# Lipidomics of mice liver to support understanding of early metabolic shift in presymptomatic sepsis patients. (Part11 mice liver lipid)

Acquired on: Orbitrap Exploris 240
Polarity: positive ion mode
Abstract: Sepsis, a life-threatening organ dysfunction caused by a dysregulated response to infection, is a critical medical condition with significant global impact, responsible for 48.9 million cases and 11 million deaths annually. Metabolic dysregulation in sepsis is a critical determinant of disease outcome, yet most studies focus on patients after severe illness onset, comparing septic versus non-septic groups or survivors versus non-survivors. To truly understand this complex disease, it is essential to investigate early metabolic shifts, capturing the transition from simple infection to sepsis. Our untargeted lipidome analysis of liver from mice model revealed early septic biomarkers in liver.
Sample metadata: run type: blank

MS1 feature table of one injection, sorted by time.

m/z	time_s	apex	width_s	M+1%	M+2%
837.291	1128	1.0e5	85	-	-
796.583	1128	9.1e4	22	-	-
682.514	1128	8.9e4	10	-	-
1090.739	1128	8.8e4	240	-	-
717.522	1128	5.6e4	9	-	-
492.884	1128	5.5e4	11	-	-
624.138	1129	9.9e4	77	-	-
769.897	1129	6.9e4	9	-	-
981.598	1129	5.8e4	20	-	-
1014.751	1129	5.8e4	9	-	-
965.713	1129	5.7e4	8	-	-
573.359	1129	5.6e4	22	-	-
643.819	1129	5.2e4	9	-	-
658.478	1129	5.0e4	16	-	-
238.099	1129	5.0e4	3	-	-
573.441	1129	4.9e4	26	-	-
609.881	1129	4.8e4	6	-	-
297.204	1129	4.7e4	7	-	-
772.568	1129	1.2e5	26	-	-
803.589	1129	8.3e4	22	-	-
914.347	1129	8.3e4	59	-	-
777.235	1129	7.9e4	7	-	-
898.667	1129	6.7e4	29	-	-
463.131	1129	6.5e4	49	-	-
607.960	1129	6.0e4	11	-	-
835.618	1130	6.6e4	20	-	-
726.532	1130	6.5e4	5	-	-
389.338	1130	6.4e4	60	-	-
573.852	1130	6.3e4	16	-	-
825.604	1130	5.7e4	11	-	-
848.628	1130	5.2e4	8	-	-
1020.766	1130	4.9e4	12	-	-
1041.633	1130	4.7e4	7	-	-
1062.782	1131	1.0e5	211	-	-
765.575	1131	8.5e4	47	-	-
746.559	1131	8.2e4	34	-	-
576.535	1131	6.8e4	111	-	-
629.196	1131	5.3e4	12	-	-
673.414	1131	4.9e4	11	-	-
298.347	1131	4.7e4	9	-	-
549.918	1131	4.7e4	3	-	-
762.560	1131	8.2e4	9	-	-
719.538	1131	7.8e4	6	-	-
735.539	1131	6.4e4	3	-	-
748.054	1131	6.4e4	3	-	-
634.875	1131	6.1e4	5	-	-
673.494	1132	7.4e4	22	-	-
777.072	1132	5.9e4	12	-	-
624.472	1132	5.8e4	5	-	-
342.869	1132	5.7e4	6	-	-
1091.743	1132	5.6e4	46	-	-
439.382	1132	5.1e4	11	-	-
914.011	1132	5.1e4	13	-	-
785.578	1133	6.0e4	5	-	-
521.830	1133	5.9e4	14	-	-
300.202	1133	5.5e4	11	-	-
953.375	1133	5.5e4	10	-	-
782.239	1133	5.4e4	8	-	-
732.446	1133	5.1e4	5	-	-
601.472	1133	4.6e4	8	-	-
780.572	1133	7.9e4	11	-	-
718.531	1133	7.0e4	13	-	-
674.504	1133	6.8e4	23	-	-
745.879	1133	6.5e4	12	-	-
585.109	1133	6.1e4	13	-	-
972.720	1133	5.6e4	11	-	-
672.527	1133	5.2e4	12	-	-
692.837	1133	5.2e4	7	-	-
233.913	1133	5.1e4	13	-	-
714.528	1134	7.8e4	9	-	-
327.008	1134	6.5e4	147	-	-
717.441	1134	6.4e4	102	-	-
436.261	1134	4.7e4	3	-	-
1010.744	1134	4.7e4	10	-	-
287.200	1135	1.1e5	143	-	-
754.552	1135	8.4e4	7	-	-
513.322	1135	6.9e4	27	-	-
767.063	1135	6.4e4	7	-	-
529.414	1135	5.8e4	24	-	-
743.677	1135	5.4e4	6	-	-
343.131	1135	5.2e4	6	-	-
578.939	1135	5.1e4	5	-	-
953.042	1135	4.9e4	7	-	-
857.628	1135	4.6e4	4	-	-
778.584	1135	1.2e5	35	-	-
590.551	1135	1.0e5	180	42	-
1072.795	1135	6.4e4	4	-	-
837.622	1135	6.2e4	9	-	-
794.581	1135	5.9e4	3	-	-
920.668	1135	5.5e4	9	-	-
389.973	1135	5.1e4	5	-	-
311.929	1135	4.7e4	3	-	-
305.912	1135	4.6e4	8	-	-
847.618	1136	7.8e4	11	-	-
992.741	1137	1.3e5	224	-	-
675.508	1137	8.5e4	16	-	-
983.716	1137	5.6e4	24	-	-
584.358	1137	5.6e4	14	-	-
565.567	1137	5.4e4	8	-	-
723.582	1137	5.4e4	7	-	-
413.266	1137	5.4e4	62	-	-
728.535	1137	6.9e4	7	-	-
834.617	1137	6.7e4	8	-	-
1101.314	1137	6.4e4	45	-	-
208.891	1137	5.6e4	17	-	-
819.594	1137	5.5e4	10	-	-
414.868	1137	5.4e4	9	-	-
643.151	1139	1.0e5	154	-	-
220.003	1139	6.0e4	29	-	-
777.575	1139	9.2e4	28	-	-
991.735	1139	6.9e4	25	-	-
565.855	1139	5.8e4	34	-	-
894.663	1140	8.0e4	26	-	-
1034.823	1140	5.6e4	29	-	-
391.342	1140	4.9e4	10	-	-
743.546	1141	7.7e4	28	-	-
740.885	1141	6.6e4	19	-	-
710.520	1141	5.9e4	24	-	-
1021.701	1141	5.8e4	18	-	-
972.390	1141	5.0e4	5	-	-
475.415	1141	4.7e4	13	-	-
898.168	1141	1.2e5	47	-	-
854.624	1141	6.3e4	6	-	-
568.348	1141	4.9e4	12	-	-
788.577	1142	9.8e4	22	-	-
719.534	1142	6.3e4	7	-	-
629.195	1142	5.3e4	41	-	-
298.347	1142	5.2e4	12	-	-
300.202	1142	5.2e4	12	-	-
342.191	1142	4.8e4	12	-	-
740.221	1143	1.7e5	81	-	-
762.561	1143	9.2e4	9	-	-
801.587	1143	8.8e4	7	-	-
339.345	1143	6.6e4	22	-	-
934.029	1143	6.0e4	12	-	-
534.284	1143	5.5e4	44	-	-
205.086	1143	4.8e4	14	-	-
237.083	1143	4.7e4	5	-	-
379.917	1143	4.7e4	7	-	-
331.248	1143	1.5e5	294	-	-
875.319	1143	7.3e4	26	-	-
741.545	1144	8.2e4	10	-	-
782.583	1144	8.1e4	49	-	-
749.549	1144	7.7e4	57	-	-
607.960	1144	7.0e4	7	-	-
717.523	1144	5.9e4	18	-	-
1014.751	1144	5.7e4	21	-	-
631.393	1144	5.7e4	12	-	-
734.527	1144	5.1e4	9	-	-
291.253	1144	4.7e4	5	-	-
659.515	1144	4.7e4	7	-	-
694.521	1145	1.6e5	122	-	-
776.573	1145	1.1e5	25	-	-
817.276	1145	8.3e4	28	-	-
848.628	1145	6.5e4	11	-	-
876.531	1145	6.4e4	14	-	-
658.477	1145	5.4e4	7	-	-
436.261	1145	5.3e4	5	-	-
700.519	1145	5.1e4	7	-	-
1041.634	1145	4.9e4	9	-	-
755.552	1145	1.2e5	7	-	-
833.606	1145	7.7e4	6	-	-
1130.334	1145	6.9e4	12	-	-
760.056	1145	6.3e4	7	-	-
238.099	1145	4.6e4	13	-	-
953.581	1145	4.6e4	8	-	-
753.563	1146	9.9e4	21	-	-
792.580	1146	9.5e4	6	-	-
718.528	1146	5.6e4	3	-	-
665.460	1146	5.4e4	19	-	-
809.592	1146	4.9e4	5	-	-
357.147	1147	9.5e4	191	-	-
656.494	1147	6.2e4	32	-	-
251.047	1147	5.8e4	58	-	-
464.431	1147	5.5e4	53	-	-
878.646	1147	5.6e4	5	-	-
663.166	1148	8.3e4	60	-	-
585.109	1148	7.0e4	9	-	-
747.550	1148	6.6e4	4	-	-
702.214	1148	6.5e4	8	-	-
267.132	1148	4.7e4	10	-	-
788.579	1149	1.1e5	20	-	-
210.110	1149	8.7e4	168	-	-
769.565	1149	6.8e4	9	-	-
549.917	1149	6.5e4	7	-	-
825.604	1149	5.2e4	7	-	-
927.189	1149	1.1e5	56	-	-
743.680	1149	6.8e4	4	-	-
991.733	1149	5.4e4	5	-	-
891.648	1149	5.1e4	13	-	-
1101.814	1149	5.0e4	5	-	-
617.385	1149	4.6e4	6	-	-
513.322	1150	6.7e4	8	-	-
1043.772	1150	6.9e4	20	-	-
477.301	1150	6.2e4	26	-	-
557.348	1150	6.2e4	24	-	-
786.574	1150	5.7e4	12	-	-
482.369	1150	5.1e4	11	-	-
322.210	1150	4.9e4	18	-	-
500.379	1150	4.7e4	12	-	-
535.334	1150	4.7e4	5	-	-
821.604	1151	7.1e4	7	-	-
521.830	1151	5.5e4	5	-	-
934.682	1152	7.4e4	5	-	-
1071.791	1152	7.3e4	6	-	-
762.820	1152	5.5e4	12	-	-
321.264	1153	6.9e4	29	-	-
607.960	1153	5.3e4	8	-	-
614.409	1153	5.0e4	12	-	-
701.861	1154	1.1e5	11	-	-
953.041	1154	7.7e4	20	-	-
776.473	1154	7.0e4	168	-	-
905.659	1154	6.4e4	16	-	-
591.554	1154	5.1e4	7	-	-
551.345	1154	5.0e4	18	-	-
832.607	1154	1.1e5	56	-	-
584.358	1154	5.1e4	16	-	-
299.062	1154	4.6e4	11	-	-
818.276	1155	1.1e5	29	-	-
808.591	1155	9.6e4	14	-	-
675.508	1155	7.1e4	12	-	-
792.084	1155	6.8e4	14	-	-
554.427	1155	6.5e4	49	-	-
727.536	1155	5.2e4	4	-	-
1101.815	1155	5.0e4	10	-	-
769.898	1155	4.7e4	7	-	-
755.222	1155	4.7e4	6	-	-
784.241	1155	4.6e4	5	-	-
745.548	1156	1.3e5	14	-	-
914.677	1156	7.2e4	26	-	-
783.575	1156	6.4e4	4	-	-
237.083	1156	6.3e4	40	-	-
711.856	1156	6.0e4	8	-	-
673.494	1156	5.9e4	13	-	-
521.830	1156	5.9e4	18	-	-
446.887	1156	4.9e4	7	-	-
466.374	1156	4.8e4	8	-	-
1042.771	1156	8.1e4	36	-	-
1130.334	1156	6.2e4	32	-	-
795.585	1156	5.9e4	9	-	-
744.261	1156	5.8e4	7	-	-
659.480	1156	5.2e4	10	-	-
1006.720	1157	1.5e5	215	-	-
980.594	1157	8.8e4	197	-	-
760.550	1157	8.5e4	42	-	-
718.530	1157	8.0e4	8	-	-
855.971	1157	7.8e4	20	-	-
745.878	1157	7.0e4	5	-	-
755.553	1157	6.8e4	10	-	-
1024.621	1157	6.7e4	119	-	-
770.566	1157	6.5e4	8	-	-
731.036	1157	6.4e4	3	-	-
690.270	1157	6.0e4	7	-	-
972.388	1157	5.5e4	7	-	-
710.520	1157	5.4e4	8	-	-
460.365	1157	4.7e4	6	-	-
298.347	1157	4.6e4	18	-	-
565.855	1157	4.5e4	7	-	-
830.610	1158	9.4e4	18	-	-
834.617	1158	7.1e4	8	-	-
436.261	1158	5.6e4	8	-	-
656.401	1158	9.3e4	131	-	-
759.672	1158	8.5e4	49	-	-
705.519	1158	5.8e4	11	-	-
762.560	1159	8.0e4	9	94	-
1071.791	1159	7.0e4	7	-	-
453.344	1159	6.6e4	34	-	-
1021.701	1159	6.3e4	23	-	-
475.415	1159	5.3e4	10	-	-
490.870	1159	4.7e4	5	-	-
933.693	1160	1.0e5	60	-	-
754.553	1160	7.3e4	8	-	-
792.576	1160	6.6e4	11	-	-
285.154	1160	6.2e4	59	-	-
297.204	1160	5.7e4	9	-	-
414.868	1160	4.7e4	17	-	-
604.791	1160	9.8e4	7	-	-
735.538	1160	8.2e4	29	-	-
798.928	1160	6.4e4	13	-	-
725.534	1160	6.1e4	6	-	-
342.869	1160	5.1e4	7	-	-
767.563	1161	9.2e4	21	-	-
628.500	1162	1.0e5	140	-	-
775.565	1162	7.0e4	38	-	-
719.536	1162	6.1e4	20	-	-
585.477	1162	4.7e4	5	-	-
381.298	1162	4.7e4	7	-	-
673.414	1162	4.6e4	10	-	-
529.332	1162	7.1e4	8	-	-
587.868	1162	6.2e4	14	-	-
757.890	1162	6.0e4	4	-	-
744.548	1162	5.6e4	3	-	-
898.667	1163	1.0e5	53	-	-
894.662	1163	8.8e4	52	-	-
766.563	1163	6.7e4	9	-	-
934.028	1163	6.6e4	6	-	-
789.078	1163	6.6e4	17	-	-
983.717	1163	6.4e4	7	-	-
846.624	1163	6.1e4	11	-	-
833.605	1163	5.8e4	17	-	-
794.581	1163	5.5e4	14	-	-
500.379	1163	5.5e4	12	-	-
496.384	1163	5.3e4	14	-	-
796.582	1164	8.4e4	34	-	-
756.557	1164	7.1e4	3	-	-
608.385	1164	5.5e4	26	-	-
497.424	1164	5.0e4	21	-	-
262.050	1164	4.8e4	12	-	-
780.573	1164	8.9e4	10	-	-
953.375	1164	7.7e4	12	-	-
413.266	1164	4.7e4	10	-	-
225.121	1164	4.6e4	7	-	-
695.521	1165	8.0e4	53	-	-
1043.772	1165	7.2e4	17	-	-
494.442	1165	6.6e4	57	-	-
991.733	1166	8.3e4	9	-	-
855.970	1166	7.8e4	9	-	-
229.180	1166	7.0e4	136	-	-
718.531	1166	6.0e4	7	-	-
702.215	1166	5.9e4	10	-	-
765.226	1166	5.8e4	10	-	-
273.167	1166	5.8e4	8	-	-
607.959	1166	5.3e4	5	-	-
466.374	1166	5.2e4	9	-	-
205.086	1166	5.0e4	8	-	-
779.581	1166	4.9e4	6	-	-
672.527	1166	4.9e4	21	-	-
343.132	1166	4.8e4	10	-	-
776.234	1166	4.8e4	8	-	-
836.958	1166	1.2e5	58	-	-
835.617	1166	1.0e5	20	-	-
783.578	1166	7.1e4	7	-	-
656.494	1166	6.8e4	17	-	-
1072.794	1166	5.4e4	11	-	-
595.372	1166	5.1e4	8	-	-
703.215	1166	4.6e4	7	-	-
666.002	1167	1.2e5	53	-	-
777.235	1167	8.2e4	32	-	-
768.563	1167	7.7e4	7	-	-
719.289	1167	6.6e4	7	-	-
549.918	1167	5.4e4	7	-	-
953.582	1167	5.3e4	14	-	-
748.544	1168	1.1e5	15	-	-
1043.273	1168	8.7e4	45	-	-
674.504	1168	7.5e4	16	-	-
875.318	1168	6.9e4	13	-	-
491.309	1168	6.1e4	27	-	-
775.688	1168	5.5e4	5	-	-
597.224	1168	4.8e4	7	-	-
549.507	1168	1.3e5	233	-	-
704.516	1168	1.3e5	120	49	-
965.714	1168	8.0e4	37	-	-
535.335	1168	7.3e4	13	-	-
996.604	1168	7.2e4	264	-	-
818.098	1168	7.0e4	3	-	-
603.453	1168	5.6e4	5	-	-
832.239	1168	5.5e4	4	-	-
427.846	1168	5.4e4	18	-	-
363.310	1168	5.1e4	15	-	-
914.347	1169	7.3e4	43	-	-
806.594	1169	6.3e4	9	-	-
763.064	1169	5.7e4	9	-	-
665.461	1169	5.5e4	6	-	-
744.653	1169	5.4e4	5	-	-
659.480	1169	5.2e4	5	-	-
601.472	1169	4.9e4	13	-	-
927.688	1169	8.0e4	61	-	-
710.522	1169	7.7e4	5	-	-
759.672	1169	7.5e4	6	-	-
631.393	1169	6.3e4	13	-	-
1008.730	1169	6.1e4	14	-	-
492.405	1169	6.0e4	25	-	-
1014.752	1169	5.3e4	14	-	-
578.939	1169	5.2e4	14	-	-
297.204	1169	5.1e4	7	-	-
1101.815	1169	4.6e4	8	-	-
861.632	1170	8.1e4	13	-	-
611.185	1170	5.0e4	5	-	-
770.563	1171	8.5e4	3	-	-
844.615	1171	7.8e4	7	-	-
820.603	1171	7.7e4	21	-	-
848.628	1171	5.8e4	17	-	-
849.629	1171	5.6e4	11	-	-
920.558	1171	5.1e4	5	-	-
475.415	1171	5.1e4	22	-	-
385.178	1171	4.7e4	9	-	-
725.532	1171	4.7e4	5	-	-
1048.802	1171	6.4e4	10	-	-
717.441	1171	6.4e4	33	-	-
757.558	1172	8.8e4	9	-	-
762.561	1172	8.4e4	15	-	-
446.888	1172	5.9e4	11	-	-
865.529	1172	5.7e4	12	-	-
557.348	1172	5.5e4	14	-	-
895.334	1173	7.0e4	3	-	-
934.029	1173	6.4e4	5	-	-
413.266	1173	5.6e4	26	-	-
641.837	1173	5.0e4	5	-	-
372.102	1173	4.9e4	28	-	-
682.180	1173	1.2e5	31	-	-
